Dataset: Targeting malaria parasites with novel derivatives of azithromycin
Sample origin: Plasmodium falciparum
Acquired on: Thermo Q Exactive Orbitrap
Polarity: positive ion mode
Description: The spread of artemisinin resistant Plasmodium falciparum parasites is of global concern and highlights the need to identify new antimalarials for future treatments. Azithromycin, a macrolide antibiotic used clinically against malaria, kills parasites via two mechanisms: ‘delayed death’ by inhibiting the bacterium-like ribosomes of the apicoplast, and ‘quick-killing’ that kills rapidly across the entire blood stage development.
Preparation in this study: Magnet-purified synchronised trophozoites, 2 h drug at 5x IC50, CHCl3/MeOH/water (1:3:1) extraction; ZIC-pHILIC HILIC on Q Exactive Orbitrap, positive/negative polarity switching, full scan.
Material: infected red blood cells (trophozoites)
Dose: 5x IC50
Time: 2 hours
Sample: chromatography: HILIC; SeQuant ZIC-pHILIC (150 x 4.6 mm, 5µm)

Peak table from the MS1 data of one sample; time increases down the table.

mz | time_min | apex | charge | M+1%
151.032 | 10.08 | 4.4e4 | - | -
503.010 | 10.08 | 2.7e4 | - | -
475.290 | 10.08 | 2.6e4 | - | -
815.698 | 10.08 | 2.4e4 | - | -
274.935 | 10.09 | 1.6e5 | - | -
579.865 | 10.09 | 8.5e4 | - | -
239.014 | 10.09 | 5.5e4 | - | -
343.306 | 10.11 | 9.8e4 | - | -
106.972 | 10.11 | 6.4e4 | - | -
215.094 | 10.11 | 4.9e4 | - | -
506.874 | 10.13 | 6.6e4 | - | -
1220.724 | 10.13 | 6.3e4 | - | -
413.790 | 10.13 | 5.6e4 | - | -
144.102 | 10.14 | 6.1e4 | - | -
188.032 | 10.14 | 5.2e4 | - | -
340.339 | 10.14 | 3.7e4 | - | -
150.113 | 10.14 | 2.4e4 | - | -
451.008 | 10.16 | 2.4e4 | - | -
239.153 | 10.17 | 1.2e5 | - | -
616.176 | 10.17 | 1.0e5 | - | -
466.844 | 10.17 | 6.8e4 | - | -
172.133 | 10.17 | 4.8e4 | - | -
760.584 | 10.19 | 5.5e4 | - | -
232.129 | 10.20 | 1.1e5 | - | -
674.837 | 10.20 | 8.8e4 | - | -
329.006 | 10.20 | 2.4e4 | - | -
199.217 | 10.22 | 7.3e4 | - | -
88.075 | 10.22 | 6.0e4 | - | -
128.071 | 10.22 | 2.8e4 | - | -
236.149 | 10.24 | 8.1e4 | - | -
129.957 | 10.24 | 7.3e4 | - | -
720.896 | 10.24 | 3.3e4 | - | -
244.264 | 10.25 | 1.2e5 | - | -
179.107 | 10.25 | 9.6e4 | - | -
186.124 | 10.25 | 9.4e4 | - | -
146.165 | 10.25 | 6.3e4 | - | -
804.877 | 10.25 | 6.0e4 | - | -
464.262 | 10.27 | 1.0e5 | - | -
194.085 | 10.27 | 9.5e4 | - | -
502.676 | 10.27 | 8.0e4 | - | -
